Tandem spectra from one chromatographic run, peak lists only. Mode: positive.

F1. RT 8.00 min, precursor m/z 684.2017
mz,intensity
684.200,100
429.088,94
341.017,53
355.070,48
221.084,22
281.051,16
207.032,12
400.984,11
266.999,10
147.065,7
295.103,6
489.052,6
475.002,4
324.986,4
445.120,4
682.020,3

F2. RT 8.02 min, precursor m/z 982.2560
mz,intensity
982.257,100
371.099,20
355.070,16
445.120,12
429.087,8
341.016,5
281.050,4
519.142,3
503.109,2
266.998,2
297.079,1
223.063,1

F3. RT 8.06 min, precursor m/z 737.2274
mz,intensity
737.227,100
71.062,26
579.538,15
702.582,4
74.100,4
69.046,4
432.294,2
701.578,2
219.073,1
684.536,1
684.591,1
179.000,1

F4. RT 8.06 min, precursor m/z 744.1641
mz,intensity
744.169,100
727.142,20
489.053,18
355.069,12
711.114,11
400.983,8
281.052,7
534.970,6
429.082,6
221.084,5
415.031,4
460.951,4
549.024,3
341.025,3
623.036,2
147.065,2
326.963,1
623.063,1
685.402,1
686.441,1
299.070,1
637.087,1
355.043,1

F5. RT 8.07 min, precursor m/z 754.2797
mz,intensity
754.280,100
88.113,29
88.074,2
493.406,1
694.202,1

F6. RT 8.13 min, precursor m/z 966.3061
mz,intensity
966.314,100
429.087,19
355.069,17
889.231,14
371.101,11
445.120,8
341.017,5
281.051,4
503.106,3
519.136,2
651.147,1
221.083,1
266.998,1
577.122,1
415.037,1
873.207,1
297.081,1
295.105,1
687.441,1

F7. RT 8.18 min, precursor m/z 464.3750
mz,intensity
464.375,100
74.098,57
447.120,14
429.090,12
223.067,8
149.025,6
431.071,6
165.035,5
88.112,5
341.023,4
423.321,4
207.029,3
343.020,3
341.016,3
382.408,3
343.003,2

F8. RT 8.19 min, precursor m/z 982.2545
mz,intensity
982.255,100
371.101,37
355.069,27
445.120,27
429.088,17
341.017,9
281.051,8
519.136,7
503.106,4
297.082,4
266.998,3
223.062,2
415.036,1
595.135,1
593.154,1

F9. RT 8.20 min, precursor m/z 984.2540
mz,intensity
984.255,100
371.102,17
355.070,14
445.120,10
373.099,10
447.118,9
372.102,8
357.068,7
356.071,6
429.088,6
446.120,6
431.087,5
281.050,5
341.018,4
430.089,4
521.132,3
343.014,2
342.018,2
297.082,2
519.139,2
266.998,2
283.049,2
282.051,1
505.104,1
520.140,1
503.108,1
223.064,1
299.076,1

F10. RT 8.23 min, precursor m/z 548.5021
mz,intensity
475.409,100
419.351,90
548.500,88
149.060,33
107.050,17
167.071,16
531.480,12
531.459,8
531.391,5
163.112,4
219.173,4
205.117,3

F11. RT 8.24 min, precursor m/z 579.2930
mz,intensity
301.140,100
579.293,18

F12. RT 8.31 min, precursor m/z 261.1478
mz,intensity
159.030,100
98.975,56
159.994,35
139.995,33
160.037,18
220.067,14

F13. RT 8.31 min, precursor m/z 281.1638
mz,intensity
151.027,100
150.027,79
149.024,45
207.090,22
281.165,21
206.090,10
121.027,3
122.033,3
123.036,3
205.087,3

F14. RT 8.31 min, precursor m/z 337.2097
mz,intensity
59.062,100
337.209,31
279.090,6

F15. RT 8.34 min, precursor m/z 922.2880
mz,intensity
922.294,100
371.099,20
445.120,15
355.068,15
429.086,10
281.052,7
519.132,7
341.018,3
905.275,2
266.988,1
904.341,1
503.120,1
677.954,1
445.093,1
503.095,1
297.080,1
223.062,1
161.098,1
904.796,1
905.237,1
341.043,1
340.996,1

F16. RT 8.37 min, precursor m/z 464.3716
mz,intensity
464.371,100
74.098,58
447.117,13
343.016,10
447.343,8
431.082,7
429.091,6
341.024,5
431.094,5
447.401,4
342.015,4
446.378,3
223.061,3
382.402,2
149.019,2
447.097,2
429.076,2
447.382,2

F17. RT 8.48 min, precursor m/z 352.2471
mz,intensity
74.097,100
352.250,43
149.022,5
279.090,3

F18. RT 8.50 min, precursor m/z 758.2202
mz,intensity
758.218,100
503.106,56
281.050,48
429.088,43
341.017,28
355.070,27
415.036,25
221.084,18
147.065,9
207.032,8
326.966,7
295.103,6
266.999,4
741.193,4
755.804,4
475.003,3
369.120,3
400.986,2
563.073,2

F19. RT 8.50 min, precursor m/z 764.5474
mz,intensity
579.533,100
283.048,23
507.102,19
102.128,15
284.050,12
285.045,12
509.102,11
433.085,10
282.052,9
343.018,9
506.105,9
419.032,8
431.083,8
508.103,8
432.084,7
281.050,7
345.014,7
344.015,7
505.106,6
357.066,6
359.065,6
358.070,5
434.082,5
418.036,4
223.081,4
417.038,4
184.070,4
222.085,3

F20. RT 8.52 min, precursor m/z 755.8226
mz,intensity
482.388,100
481.384,83
720.548,37
552.493,32
566.526,31
477.369,26
454.345,26
738.629,23
482.419,23
580.536,19
715.412,18
706.643,18
695.722,18
301.142,18
453.347,15
720.625,14
695.553,14
565.533,12
564.727,12
468.358,11
413.253,10
365.284,10
341.022,10
467.374,7

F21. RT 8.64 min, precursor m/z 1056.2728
mz,intensity
1056.276,100
371.101,19
355.070,13
445.120,13
429.088,9
341.018,4
281.051,3
519.136,3
503.107,2
266.999,1
297.082,1
223.063,1
1052.905,1
415.036,1
593.159,1

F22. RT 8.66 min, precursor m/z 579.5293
mz,intensity
301.141,100
579.533,45

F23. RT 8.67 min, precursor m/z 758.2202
mz,intensity
758.221,100
281.050,15
503.106,12
429.090,7
341.018,6
355.070,4
415.036,4
221.084,3
147.065,1
207.032,1
326.964,1
295.103,1
267.000,1

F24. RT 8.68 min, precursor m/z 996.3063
mz,intensity
996.301,100
371.101,14
355.067,11
445.120,9
429.088,6
341.016,3
281.051,2
503.117,2
519.135,2
913.504,1
267.001,1
912.496,1
223.063,1
519.156,1
221.079,1
593.139,1

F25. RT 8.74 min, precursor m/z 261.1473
mz,intensity
98.977,100
159.022,92
141.039,65
140.000,65
242.982,57
226.188,55
99.981,55
54.986,41
244.126,29
160.040,23

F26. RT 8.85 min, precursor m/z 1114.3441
mz,intensity
1114.349,100
1037.272,13
355.069,11
429.087,8
371.099,7
503.109,5
445.118,5
281.048,4
341.019,2
577.126,2
519.134,1
221.083,1
1021.234,1
266.998,1
415.033,1
799.174,1

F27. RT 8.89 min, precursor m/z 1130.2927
mz,intensity
1130.293,100
371.101,19
445.120,14
355.070,13
429.088,9
341.018,4
281.051,3
519.135,3
503.107,2
266.999,1
297.082,1
415.037,1
1126.682,1
223.063,1

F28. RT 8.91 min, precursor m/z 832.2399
mz,intensity
832.237,100
355.070,41
281.051,15
429.088,9
503.106,9
221.084,9
341.017,6
415.036,6
577.125,5
815.209,3
266.998,3
295.102,2
400.984,2
207.031,2
147.065,2
829.589,1
489.055,1
326.965,1

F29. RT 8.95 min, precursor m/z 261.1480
mz,intensity
98.976,100
141.004,59
226.149,45
99.979,40
159.909,12
220.056,7
140.000,6

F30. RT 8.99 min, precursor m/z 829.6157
mz,intensity
769.628,100

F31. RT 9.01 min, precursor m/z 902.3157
mz,intensity
902.320,100
88.113,48
885.336,23
885.393,20
885.362,14
784.605,12
88.076,7
807.329,7
86.069,6
842.456,3
737.439,3

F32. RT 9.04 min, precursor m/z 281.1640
mz,intensity
151.028,100
150.026,82
149.023,60
281.165,36
207.092,20
206.089,8
205.084,7
121.029,6
122.031,4

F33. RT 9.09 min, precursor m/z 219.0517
mz,intensity
98.974,100
159.031,32
203.148,16
158.995,15
135.967,8
54.992,5
161.089,4

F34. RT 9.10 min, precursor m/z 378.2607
mz,intensity
100.113,100
378.261,64
83.085,18
268.986,8
266.999,8
212.010,5
205.084,5
297.017,3

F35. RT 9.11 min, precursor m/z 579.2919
mz,intensity
301.140,100
579.288,19

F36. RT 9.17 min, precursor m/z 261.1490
mz,intensity
159.029,100
98.976,53
139.999,47
158.993,44
88.110,25
99.975,9

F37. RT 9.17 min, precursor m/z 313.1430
mz,intensity
149.023,100
91.056,77
313.142,56
205.083,27
121.028,10
229.161,3

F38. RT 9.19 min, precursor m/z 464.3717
mz,intensity
74.098,100
464.375,60
447.122,15
447.099,10
149.029,9
282.043,8
223.068,7
343.026,4

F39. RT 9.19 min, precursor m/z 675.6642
mz,intensity
640.626,100
360.351,28
675.663,11

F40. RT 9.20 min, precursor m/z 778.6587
mz,intensity
743.615,100
778.658,85
473.328,20
221.048,12
725.610,10
761.613,6
761.644,6
461.288,5
491.336,4
237.043,3

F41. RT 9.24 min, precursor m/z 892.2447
mz,intensity
892.242,100
355.073,13
429.085,13
857.689,8
680.616,7
429.107,6
857.731,5
221.081,4
680.640,4
341.021,4
281.055,4
875.731,4
415.042,3
503.121,2
323.102,2
575.381,2
875.767,2
827.623,2
827.664,2
147.059,1
489.094,1
207.024,1

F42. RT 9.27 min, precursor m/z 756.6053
mz,intensity
756.606,100
696.586,31
337.240,14
397.288,2
636.549,1

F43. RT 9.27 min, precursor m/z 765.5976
mz,intensity
765.587,100
680.617,68
580.538,19
102.128,3
703.583,3
703.604,3
664.664,2
579.527,2
680.684,2

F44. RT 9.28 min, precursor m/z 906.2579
mz,intensity
906.257,100
429.087,49
355.069,36
341.017,16
281.050,15
221.084,13
503.107,9
889.232,7
295.102,6
415.036,5
207.031,5
266.998,4
577.123,3
400.983,3
651.144,3
489.054,3
369.121,3
147.065,3
903.366,3

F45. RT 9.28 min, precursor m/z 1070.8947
mz,intensity
1070.886,100
680.618,84
413.264,71
663.438,4
680.485,3

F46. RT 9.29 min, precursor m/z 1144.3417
mz,intensity
1144.347,100
355.070,15
371.107,10
519.145,5
371.081,5
341.011,4
429.087,4
889.237,4
445.108,3
445.129,3
281.055,3
445.141,3
503.115,3
429.095,2
429.074,2
221.085,1

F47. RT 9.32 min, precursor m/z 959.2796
mz,intensity
959.280,100
681.624,12
680.625,11
71.062,7
301.142,5
302.140,1
69.045,1
899.587,1
663.459,1
664.461,1
822.478,1

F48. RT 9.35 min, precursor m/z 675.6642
mz,intensity
640.627,100
360.352,16
675.665,11

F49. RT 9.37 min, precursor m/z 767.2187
mz,intensity
767.226,100
371.102,85
355.067,77
281.053,51
445.120,38
429.091,35
223.062,25
297.079,23
341.018,20
681.615,16
267.001,16
503.104,16
207.032,12
685.441,11
682.622,10
750.519,10
582.538,9
356.082,7
221.083,7
581.531,6
446.125,6
372.091,5
356.065,5
147.064,4
519.135,4
640.645,4
298.084,4
707.145,4

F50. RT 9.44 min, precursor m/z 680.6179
mz,intensity
680.619,100
663.451,61
607.384,22
551.326,13
495.264,11
439.201,3

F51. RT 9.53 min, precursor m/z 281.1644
mz,intensity
151.028,100
150.026,82
149.023,57
281.164,35
207.090,23
206.088,10
205.086,5
121.029,4
123.034,4

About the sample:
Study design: Aedes albopictus were reared under short-day (diapause-inducing) or long-day (diapause-averting) photoperiod. Eggs were snap-frozen 11 days after oviposition. The study compares metabolomic and lipidomic profiles of diapausing and non-diapausing eggs.
Method: QTOF positive mode
Run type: standard
Material: lipid standards
Data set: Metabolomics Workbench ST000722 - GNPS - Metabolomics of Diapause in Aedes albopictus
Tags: Metabolomics Workbench, ST000722, MS analysis
Repository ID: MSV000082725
